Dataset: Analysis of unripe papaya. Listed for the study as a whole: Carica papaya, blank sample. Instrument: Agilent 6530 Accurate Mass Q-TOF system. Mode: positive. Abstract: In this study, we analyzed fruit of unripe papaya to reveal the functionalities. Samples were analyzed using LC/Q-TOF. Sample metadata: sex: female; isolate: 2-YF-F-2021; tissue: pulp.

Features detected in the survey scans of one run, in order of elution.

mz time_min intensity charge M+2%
171.149 27.04 1.4e3 - -
409.157 27.08 1.9e3 - -
151.034 27.12 4.6e3 - -
388.182 27.12 1.9e3 - -
249.183 27.13 1.6e3 - -
258.277 27.16 3.8e3 - -
249.187 27.16 1.6e3 - -
141.958 27.17 4.0e3 - -
640.342 27.17 3.7e3 - -
261.109 27.18 3.0e3 - -
331.001 27.20 5.1e3 1 -
250.998 27.20 2.2e3 - -
168.049 27.21 2.6e3 - -
127.023 27.22 4.1e3 - -
252.995 27.23 1.5e3 - -
112.006 27.27 1.8e3 - -
143.000 27.28 1.7e3 - -
111.010 27.30 1.8e3 - -
228.194 27.33 1.8e3 - -
261.108 27.34 3.3e3 1 -
152.035 27.35 1.4e3 - -
125.986 27.40 3.0e3 - -
256.226 27.43 1.7e3 - -
128.023 27.45 1.6e3 - -
327.006 27.47 1.5e3 - -
393.284 27.51 2.9e3 1 -
223.987 27.54 1.9e3 - -
256.225 27.56 1.9e3 1 -
288.251 27.59 1.6e3 - -
236.221 27.61 4.4e3 - -
89.059 27.63 1.6e3 - -
256.223 27.66 1.5e3 - -
433.239 27.74 4.9e3 1 -
446.251 27.74 4.7e3 1 -
125.986 27.74 2.6e3 - -
453.165 27.74 1.7e3 1 -
473.262 27.76 2.6e3 1 -
112.006 27.76 1.6e3 - -
143.001 27.79 1.8e3 - -
141.958 27.85 3.2e3 - -
616.342 27.87 2.9e3 - -
228.194 27.87 2.1e3 - -
142.999 27.90 1.6e3 - -
118.085 27.90 1.4e3 - -
237.182 27.92 1.5e3 - -
237.184 27.93 1.4e3 - -
922.010 27.94 2.6e3 - -
199.168 27.96 3.8e3 - -
285.154 27.96 3.2e3 - -
69.070 27.97 1.9e3 - -
478.291 27.99 3.8e3 1 -
387.179 27.99 2.2e3 - -
922.010 28.00 2.9e3 - -
111.115 28.03 3.2e3 - -
194.118 28.04 1.7e3 - -
143.001 28.09 1.7e3 - -
228.194 28.09 1.5e3 - -
588.312 28.10 1.8e3 - -
171.147 28.10 1.6e3 - -
223.987 28.10 1.4e3 - -
112.006 28.13 1.5e3 - -
125.987 28.26 3.0e3 - -
111.010 28.26 1.7e3 - -
359.049 28.28 1.4e3 - -
261.111 28.29 2.7e3 - -
163.133 28.29 4.2e3 - -
112.007 28.30 1.7e3 - -
163.130 28.31 3.8e3 - -
168.050 28.32 2.2e3 - -
415.041 28.32 5.0e3 - -
417.038 28.32 2.7e3 - -
471.103 28.32 1.8e3 - -
223.987 28.36 1.6e3 - -
141.958 28.37 3.0e3 - -
143.002 28.42 1.5e3 - -
261.109 28.44 2.8e3 - -
143.000 28.47 1.9e3 - -
496.337 28.50 3.7e3 1 -
922.010 28.50 1.4e3 - -
227.193 28.59 1.6e3 - -
129.127 28.60 1.9e3 - -
69.070 28.61 4.2e3 - -
285.154 28.61 4.7e3 - -
217.178 28.61 3.5e3 - -
111.010 28.65 1.6e3 - -
171.147 28.69 1.7e3 - -
261.109 28.74 2.6e3 - -
237.112 28.74 1.8e3 - -
163.037 28.76 1.9e3 - -
454.290 28.78 3.4e3 - -
143.000 28.84 1.4e3 - -
111.117 28.84 2.4e3 - -
353.266 28.86 1.6e3 - -
399.356 28.87 2.9e3 - -
537.305 28.87 2.0e3 1 -
532.349 28.88 2.3e3 1 -
399.358 28.88 3.6e3 1 -
228.198 28.88 1.8e3 - -
353.271 28.88 1.7e3 1 -
172.099 28.90 1.4e3 - -
129.054 28.92 2.5e3 - -
359.045 28.92 1.5e3 1 57
564.311 28.92 1.4e3 1 35
498.345 28.93 2.6e3 - -
189.111 28.93 1.7e3 - -
171.100 28.94 3.1e3 - -
171.144 28.94 1.8e3 - -
195.104 28.95 2.0e3 - -
111.042 28.96 1.7e3 - -
240.132 29.00 1.4e3 - -
302.232 29.05 1.6e3 - -
112.006 29.05 1.5e3 - -
261.108 29.06 3.0e3 - -
141.957 29.10 2.6e3 - -
231.154 29.10 1.7e3 - -
228.194 29.11 1.6e3 - -
302.230 29.16 1.7e3 - -
237.183 29.18 1.6e3 - -
223.062 29.22 5.1e3 - -
315.089 29.22 2.1e3 - -
281.049 29.22 1.6e3 - -
332.118 29.22 3.0e3 1 -
224.062 29.24 1.5e3 - -
298.081 29.24 1.5e3 - -
522.353 29.25 3.5e3 1 -
168.049 29.26 2.5e3 - -
414.224 29.27 1.7e3 - -
302.231 29.27 1.6e3 - -
111.009 29.28 1.5e3 - -
171.147 29.30 1.7e3 - -
125.986 29.32 2.4e3 - -
359.043 29.34 1.6e3 - -
199.169 29.35 1.8e3 - -
537.375 29.36 1.7e3 - -
221.116 29.37 4.9e3 - -
515.363 29.43 4.2e3 2 -
200.199 29.44 3.4e3 - -
286.308 29.44 2.7e3 - -
199.167 29.44 1.9e3 - -
171.147 29.46 1.5e3 - -
373.060 29.49 1.5e3 - -
280.262 29.51 2.6e3 - -
171.151 29.51 1.6e3 - -
253.180 29.52 2.1e3 - -
494.356 29.53 1.4e3 - -
359.045 29.53 1.4e3 - -
228.194 29.55 1.6e3 - -
435.250 29.56 2.6e3 - -
417.239 29.56 2.2e3 - -
471.841 29.59 5.3e3 2 -
199.169 29.61 1.9e3 - -
304.302 29.61 1.7e3 - -
417.241 29.62 1.8e3 - -
168.050 29.64 1.9e3 - -
228.196 29.64 1.5e3 - -
320.240 29.66 1.7e3 - -
199.167 29.69 1.9e3 - -
228.194 29.69 1.6e3 - -
359.043 29.69 1.6e3 - -
151.037 29.72 3.0e3 - -
172.098 29.72 1.5e3 - -
236.220 29.74 2.1e3 - -
219.193 29.74 3.4e3 - -
836.586 29.76 1.9e3 - -
168.050 29.76 1.6e3 - -
261.108 29.78 2.8e3 - -
228.194 29.78 1.9e3 - -
197.095 29.78 1.9e3 - -
418.797 29.79 1.8e3 2 -
228.195 29.80 1.8e3 - -
284.183 29.80 2.7e3 - -
268.162 29.81 1.9e3 - -
149.058 29.81 3.7e3 1 -
199.166 29.81 1.4e3 - -
168.049 29.85 1.7e3 - -
792.562 29.87 4.0e3 1 17
406.301 29.88 2.0e3 2 -
396.785 29.89 2.0e3 - -
172.094 29.91 1.4e3 - -
471.337 29.91 1.6e3 - -
141.957 29.95 2.1e3 - -
344.310 29.95 1.7e3 - -
373.059 29.95 1.4e3 - -
383.786 29.96 1.7e3 - -
125.986 29.97 1.5e3 - -
359.044 29.98 1.6e3 - -
383.285 29.98 3.3e3 1 -
149.023 29.99 1.4e3 - -
405.803 30.00 1.5e3 - -
286.235 30.02 1.4e3 - -
168.049 30.03 1.7e3 - -
293.209 30.06 2.1e3 - -
228.194 30.07 1.7e3 - -
125.987 30.08 1.4e3 - -
419.299 30.09 2.1e3 1 -
449.327 30.09 1.8e3 - -
355.226 30.09 1.6e3 - -
418.293 30.10 4.3e3 - -
373.061 30.10 1.5e3 - -
141.958 30.11 1.8e3 - -
